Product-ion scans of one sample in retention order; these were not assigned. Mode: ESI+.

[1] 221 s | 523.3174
**Intense** 521.2935 133.0799 409.1839 177.1088 221.1411 131.0976 103.0806 191.1420
**Moderate** 335.0651 368.1839

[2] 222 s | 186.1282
**Intense** 186.1283 163.1155 145.1039 127.0935
**Moderate** 146.1030 149.0193 109.1000 120.9624 139.1069 119.9753

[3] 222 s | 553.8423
**Intense** 551.3356 103.0782 552.3361 177.1085 265.1642
**Moderate** 445.2486 535.6060 89.0616 221.1432 235.1722

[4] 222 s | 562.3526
**Intense** 133.0855 89.0573 177.1151 559.8831 103.0741 131.0711 155.0992 265.1609 537.6647 547.6646

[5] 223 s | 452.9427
**Intense** 133.0839 177.1101 103.0347 178.1178 246.1032 221.1415 168.1044 166.0968 89.0492 134.0918

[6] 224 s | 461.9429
**Intense** 133.0864 89.0584 177.1171 199.1268 124.0777 135.0912 295.1806
**Moderate** 221.1147 443.2198 441.2931

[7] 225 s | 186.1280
**Intense** 186.1300 145.1036 163.1135 145.1295
**Moderate** 164.1144 129.9692 163.9371 169.1229 128.9468 159.0655

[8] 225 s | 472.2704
**Intense** 145.0503 163.0613 293.1930 293.2163 133.0836 177.1316
**Moderate** 177.1127 455.3221 325.1055 107.0834

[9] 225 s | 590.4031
**Intense** 590.4051 206.1424 102.0642 221.1377 256.1295 228.1461 133.0863 573.3751
**Moderate** 533.0266 101.0174

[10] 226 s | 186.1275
**Intense** 186.1305 163.1147 145.1072
**Moderate** 164.1135 102.0388 163.1412 146.1058 181.1219 167.1062 165.0961

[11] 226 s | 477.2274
**Intense** 477.2288
**Moderate** 133.0833 199.1266 177.1158 89.0574 475.2362 193.0535 282.2170 98.0180 104.0782

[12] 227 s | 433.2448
**Intense** 228.1209 311.2228 229.1203 197.1105 101.0616 328.1560 266.0536 280.0786 414.2403 193.0538

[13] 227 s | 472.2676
**Intense** 163.0597 293.2064 455.3326
**Moderate** 327.2028 437.2062 294.1991 129.0455 138.0945 283.1503 299.1299

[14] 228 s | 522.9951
**Intense** 133.0852 177.1112 89.0593 221.1384 199.1242
**Moderate** 124.0799 265.1642 243.1507 155.0990 102.0652

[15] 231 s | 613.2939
**Intense** 593.3640 595.3876 512.0663 566.9905 255.0852 219.1952 271.1996 431.3042 199.1251 386.2178

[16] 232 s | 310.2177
**Intense** 145.0488 163.0585 85.0285 180.0839
**Moderate** 97.0284 127.0363 293.1933 293.1703 91.0405 247.1688

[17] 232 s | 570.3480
**Intense** 133.0863 177.1114 221.1367 89.0606
**Moderate** 277.1425 243.1531 265.1631 102.0675 117.0916 178.1143

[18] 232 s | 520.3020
**Intense** 228.1199 229.1211
**Moderate** 191.1050 133.0874

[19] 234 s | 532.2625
**Intense** 271.2003 239.1264 147.0663 530.3488 309.1223 129.0548 221.1337 133.0876 177.1106 197.1294

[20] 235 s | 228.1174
**Intense** 228.1208
**Moderate** 211.0744
**Faint** 187.0016

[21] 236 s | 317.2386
**Intense** 198.1832 317.2422 199.1885 315.1799
**Moderate** 170.1115 301.2190 128.9674 149.0177

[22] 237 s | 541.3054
**Intense** 193.0469 237.0748 161.1137
**Moderate** 177.1082 535.2642 89.0583 370.2219 219.1618 281.1031 124.0794

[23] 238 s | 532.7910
**Intense** 133.0876 193.0459 237.0769 177.1108 320.6787
**Moderate** 265.1631 357.1455 262.0889 87.0425 325.1110

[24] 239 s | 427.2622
**Intense** 127.0914 200.1015 267.1771 133.0855 407.1750 257.2218 424.0787 425.2879 424.2794

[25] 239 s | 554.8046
**Intense** 193.0488 237.0755 312.8981 194.1076 238.0810 177.1100 103.0401
**Moderate** 397.0280 551.3547 163.9704

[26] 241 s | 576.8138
**Intense** 193.0449 237.0744 177.1142 248.1167 373.1960 175.0975 333.1389 546.5523 281.1125 89.0603

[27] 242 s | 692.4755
**Intense** 692.4830 133.0824 177.1138 199.1236 688.6838 131.0743 145.0137 574.3021 563.7897 688.1799

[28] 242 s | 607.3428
**Intense** 193.0503 237.0740 607.3500 89.0598 598.8362 133.0808
**Moderate** 547.3357 601.8265 325.1286 193.1319

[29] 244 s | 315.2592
**Intense** 212.2019 313.3577 91.0554 105.0355 289.7911 236.1265
**Moderate** 163.1146 262.1026 193.1085 269.1882

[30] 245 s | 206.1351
**Intense** 206.1356
**Moderate** 188.1289 170.1152 186.9518
**Faint** 178.0800 102.0510 171.1174 133.0997

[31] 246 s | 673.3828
**Intense** 193.0497 133.0853 673.3849 237.0760 357.1987 562.6639 575.2935 285.1676 671.2338 395.0021

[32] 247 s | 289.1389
**Intense** 289.1400 161.0592 183.0812 180.0914
**Moderate** 132.1023 243.2332 187.1068 199.1081 142.0156 147.0776

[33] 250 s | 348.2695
**Intense** 173.1163 257.1915 155.1089 295.2257 195.1355 190.1385 109.1001 159.1152
**Moderate** 331.1949 213.1439

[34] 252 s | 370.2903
**Intense** 350.2048 153.0879 138.1389 251.1622 160.1187 289.2282 163.0729 260.1740 211.1465 305.2057

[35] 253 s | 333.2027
**Intense** 269.1875 289.1780 315.1959 212.1951 127.1072 260.1256 242.1713 173.0967 227.1400 211.1450

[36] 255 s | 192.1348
**Intense** 192.1380
**Moderate** 172.0329 119.0488 160.0479 100.0753
**Faint** 154.9841

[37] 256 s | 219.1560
**Intense** 201.1440 127.1126 145.1181
**Moderate** 202.1479 174.9805 129.0554 175.1478 219.1543 128.1141 201.2221

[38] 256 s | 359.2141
**Intense** 359.2179 319.2219
**Moderate** 273.2185 277.1706 203.1768 323.1986 199.1415 105.0702 82.0259 258.1879

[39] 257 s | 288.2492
**Intense** 252.2320 161.1352
**Moderate** 151.1100 232.2058 86.0660 135.1141 214.1270 95.0863 112.0728 186.1945

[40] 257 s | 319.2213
**Intense** 301.2115 317.2038 277.1812 203.1768 273.2208 199.1510 255.2115 107.0708 317.1728 153.0737

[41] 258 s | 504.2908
**Intense** 228.1183 133.0825 193.0486
**Moderate** 329.8758 341.1793 134.0899 421.1828 293.1743 229.2129 177.1108

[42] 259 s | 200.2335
**Intense** 200.2359
**Moderate** 97.1012 177.9805

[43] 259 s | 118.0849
**Intense** 118.0873 118.1199

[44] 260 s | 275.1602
**Intense** 275.1623
**Moderate** 229.1574 231.1707
**Faint** 147.0838 161.0960 157.0967 259.1698 160.0587 107.0666 175.1111

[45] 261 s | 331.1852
**Intense** 331.1887 203.1054
**Moderate** 204.1092 171.0776
**Faint** 285.1866 215.1095 227.1469 287.2024 313.1828 157.0613

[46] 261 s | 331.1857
**Intense** 331.1878 203.1059
**Moderate** 314.1794
**Faint** 204.1070 215.1074 267.1754 149.0551 188.0778 267.1326 285.1583

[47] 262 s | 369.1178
**Intense** 259.1138 305.0685 167.0283 306.0734 351.2182 209.1145 187.0723 245.1922 228.1021 174.1067

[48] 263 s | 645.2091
**Intense** 645.2158
**Moderate** 133.0861 193.0448 101.0586 87.0446 246.1387 177.1116 232.1264 160.0451 142.9393

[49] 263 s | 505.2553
**Intense** 505.2581 133.0845 193.0493 212.1313 222.1310 89.0638 503.3431 347.0909
**Moderate** 206.1419 195.1348

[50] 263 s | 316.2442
**Intense** 316.2443 299.1983 287.2024 254.1729 253.1923
**Moderate** 193.0969 273.2189 188.1165 272.2055 109.1027

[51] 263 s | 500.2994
**Intense** 483.3501 163.0605 133.0819 175.1321 325.1140 251.0849 392.2406 110.0347 157.0937 211.0573

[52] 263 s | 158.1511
**Intense** 158.1508 117.9349 114.0918

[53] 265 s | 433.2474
**Intense** 228.1192 265.1113
**Moderate** 377.0510 233.1210 275.1332 156.1297 271.2053 227.2171 349.1371 431.1422

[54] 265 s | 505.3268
**Intense** 505.3298
**Moderate** 133.0835 177.1176 203.1445 124.0778 89.0570 453.2908 189.9677 473.2300 177.0519

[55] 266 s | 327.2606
**Intense** 327.2630
**Moderate** 268.2733
**Faint** 284.2373 155.1049 202.1052 199.1106 164.8943 280.1659 249.0263 310.2689

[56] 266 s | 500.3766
**Intense** 483.3617 484.3538 229.1237 203.1043 90.0626 214.1267 117.0915 219.1779 244.0816 233.1873

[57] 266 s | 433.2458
**Intense** 228.1204 229.1252 414.1284 226.2142 431.2324 270.2407 89.0585 333.2042 272.1353
**Moderate** 204.1228

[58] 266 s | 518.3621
**Intense** 188.1267 177.1095 342.2258 133.0880 482.3464 199.9760 509.9846 227.1306 298.9593 189.1372

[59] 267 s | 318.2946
**Intense** 318.2990 301.2147 253.1942
**Moderate** 271.2036 255.2111 201.1397 271.1783 211.1449 123.1151 299.1992

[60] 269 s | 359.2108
**Intense** 240.2314 357.2018
**Moderate** 226.2160 241.2340 240.2019 223.8837 183.1757 115.0748 190.9675
**Faint** 307.1838

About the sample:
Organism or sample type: Homo sapiens
Instrument: maXis
Preparation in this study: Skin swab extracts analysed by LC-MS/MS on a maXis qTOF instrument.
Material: skin swab extract
Title: skin swabs
